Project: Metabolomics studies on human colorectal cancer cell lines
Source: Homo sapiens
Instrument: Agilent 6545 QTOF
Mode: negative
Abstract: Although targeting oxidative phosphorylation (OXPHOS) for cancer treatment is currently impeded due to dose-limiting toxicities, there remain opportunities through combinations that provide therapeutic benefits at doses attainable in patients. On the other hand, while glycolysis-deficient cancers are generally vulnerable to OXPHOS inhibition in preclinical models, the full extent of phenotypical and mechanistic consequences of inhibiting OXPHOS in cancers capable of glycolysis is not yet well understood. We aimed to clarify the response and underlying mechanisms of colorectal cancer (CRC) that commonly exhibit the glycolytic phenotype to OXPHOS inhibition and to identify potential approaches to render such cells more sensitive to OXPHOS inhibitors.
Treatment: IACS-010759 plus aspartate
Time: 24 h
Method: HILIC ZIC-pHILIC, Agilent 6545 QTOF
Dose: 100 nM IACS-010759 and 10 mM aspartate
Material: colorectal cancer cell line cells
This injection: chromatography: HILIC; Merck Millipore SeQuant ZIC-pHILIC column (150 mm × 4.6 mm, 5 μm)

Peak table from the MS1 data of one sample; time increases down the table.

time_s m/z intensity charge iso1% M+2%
292 299.176 2.0e3 - - -
292 295.175 1.8e3 - - -
293 122.912 3.3e3 - - -
293 215.091 1.9e3 - - -
294 240.102 2.1e3 - - -
294 594.989 2.1e3 - - -
295 245.003 2.0e3 - - -
296 560.900 7.3e3 - - -
296 247.451 3.4e3 - - -
296 418.099 2.9e3 - - -
296 220.064 1.9e3 - - -
297 252.034 2.7e3 - - -
297 119.907 2.2e3 - - -
297 122.898 6.5e3 - - -
300 236.112 2.1e3 - - -
301 247.456 3.6e3 - - -
301 154.037 2.3e3 - - -
301 117.911 1.9e3 - - -
303 764.557 4.1e3 1 37 -
307 394.998 3.1e3 - - -
307 339.224 1.9e3 - - -
308 352.098 2.0e3 - - -
309 135.985 2.5e3 - - -
311 764.513 2.1e3 - - -
311 436.087 2.0e3 - - -
312 418.099 2.9e3 - - -
312 544.992 2.4e3 - - -
312 494.995 2.6e3 - - -
313 391.093 1.8e3 - - -
314 603.985 2.5e3 - - -
314 326.031 2.4e3 - - -
314 268.010 2.2e3 - - -
314 298.194 1.9e3 - - -
314 188.035 3.5e3 - - -
314 188.052 1.9e3 - - -
317 373.083 2.7e3 - - -
317 293.197 2.5e3 - - -
320 560.900 6.2e3 - - -
320 236.092 3.6e3 - - -
320 211.115 2.1e3 - - -
320 594.989 1.9e3 - - -
320 236.110 1.9e3 - - -
321 202.108 6.3e3 - - -
321 117.911 1.9e3 - - -
324 185.082 1.9e3 - - -
325 742.570 1.9e3 - - -
326 494.994 2.5e3 - - -
326 165.000 2.2e3 - - -
326 197.082 1.8e3 - - -
328 172.958 2.9e3 - - -
328 188.093 2.8e3 - - -
328 76.981 2.5e3 - - -
328 95.981 2.1e3 - - -
329 163.988 2.3e3 - - -
329 166.070 2.1e3 - - -
329 115.090 3.5e3 - - -
330 159.066 8.2e3 - - -
330 190.071 4.3e3 - - -
330 444.997 2.6e3 - - -
331 325.205 3.0e3 - - -
332 190.054 7.5e3 - - -
334 120.053 5.2e3 - - -
337 560.899 5.8e3 - - -
337 267.162 2.0e3 - - -
339 189.031 2.5e3 - - -
339 373.087 2.4e3 - - -
339 198.971 2.1e3 - - -
340 562.901 2.3e3 - - -
340 594.988 2.1e3 - - -
341 742.568 1.8e3 - - -
343 247.455 4.0e3 - - -
343 418.098 3.2e3 - - -
343 164.035 2.7e3 - - -
343 603.986 2.6e3 - - -
345 354.051 3.7e3 - - -
346 444.997 2.8e3 - - -
347 115.076 6.1e3 - - -
347 159.082 4.2e3 - - -
347 354.073 2.9e3 - - -
347 250.977 2.9e3 - - -
347 220.936 1.9e3 - - -
349 253.017 2.7e3 - - -
349 339.222 2.4e3 - - -
350 247.458 4.0e3 - - -
350 103.999 2.6e3 - - -
350 716.551 2.3e3 - - -
350 188.939 1.9e3 - - -
351 560.900 4.4e3 - - -
351 122.968 3.2e3 - - -
352 120.053 4.5e3 - - -
353 252.034 7.3e3 - - -
354 347.103 1.9e3 - - -
355 352.097 5.0e3 - - -
355 494.995 3.0e3 - - -
356 436.087 4.7e3 - - -
356 764.556 2.0e3 - - -
358 329.114 1.9e3 - - -
358 295.002 1.8e3 - - -
358 418.098 3.7e3 - - -
358 146.040 3.3e3 - - -
